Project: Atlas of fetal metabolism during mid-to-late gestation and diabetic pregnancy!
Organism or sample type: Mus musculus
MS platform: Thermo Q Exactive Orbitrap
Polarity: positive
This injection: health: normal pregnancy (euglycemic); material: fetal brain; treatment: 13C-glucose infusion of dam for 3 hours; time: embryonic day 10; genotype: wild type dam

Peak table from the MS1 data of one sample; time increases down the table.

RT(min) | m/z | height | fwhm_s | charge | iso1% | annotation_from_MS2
1.47 | 84.285 | 7.3e5 | 11 | - | - |
1.47 | 359.315 | 7.2e5 | 71 | - | - |
1.47 | 724.527 | 6.7e5 | 26 | - | - |
1.47 | 738.576 | 6.0e5 | 29 | 1 | 73 |
1.47 | 750.541 | 5.5e5 | 35 | 1 | 58 |
1.47 | 792.552 | 5.2e5 | 20 | 1 | 46 |
1.47 | 621.309 | 5.1e5 | 20 | - | - |
1.47 | 86.951 | 4.9e5 | 17 | - | - |
1.47 | 526.360 | 4.5e5 | 11 | - | - |
1.47 | 434.779 | 4.5e5 | 17 | - | - |
1.47 | 419.315 | 4.2e5 | 26 | - | - |
1.47 | 391.283 | 3.8e5 | 17 | - | - |
1.47 | 804.553 | 3.6e5 | 26 | - | - |
1.47 | 740.584 | 3.4e5 | 35 | - | - |
1.47 | 557.504 | 3.3e5 | 26 | - | - |
1.47 | 742.535 | 3.2e5 | 32 | - | - |
1.47 | 540.425 | 3.1e5 | 17 | - | - |
1.47 | 482.405 | 3.1e5 | 23 | - | - |
1.47 | 583.377 | 3.1e5 | 14 | - | - |
1.47 | 716.520 | 2.8e5 | 32 | - | - |
1.47 | 794.566 | 2.8e5 | 20 | - | - |
1.47 | 87.399 | 2.7e5 | 23 | - | - |
1.47 | 794.603 | 2.6e5 | 20 | - | - |
1.47 | 860.616 | 2.5e5 | 11 | - | - |
1.47 | 506.254 | 2.4e5 | 20 | - | - |
1.47 | 854.568 | 2.4e5 | 35 | - | - |
1.47 | 89.618 | 2.3e5 | 14 | - | - |
1.52 | 502.315 | 2.3e7 | 23 | 1 | 32 |
1.52 | 760.583 | 1.7e7 | 29 | 1 | 47 | PC 34:1, C42H82NO8P [M+H]+
1.52 | 732.552 | 1.6e7 | 26 | 1 | 42 |
1.52 | 758.568 | 1.4e7 | 26 | 1 | 48 |
1.52 | 768.568 | 6.9e6 | 20 | 1 | 49 |
1.52 | 734.567 | 6.6e6 | 32 | 1 | 45 |
1.52 | 784.583 | 6.5e6 | 23 | 1 | 52 |
1.52 | 786.599 | 5.1e6 | 26 | 1 | 51 | PC 36:2, C44H84NO8P [M+H]+
1.52 | 706.537 | 3.9e6 | 29 | 1 | 43 | PC 30:0, C38H76NO8P [M+H]+
1.52 | 756.552 | 3.6e6 | 23 | 1 | 49 |
1.52 | 485.289 | 3.3e6 | 23 | 1 | 34 |
1.52 | 730.537 | 3.2e6 | 26 | 1 | 54 |
1.52 | 918.575 | 3.0e6 | 17 | 1 | 51 |
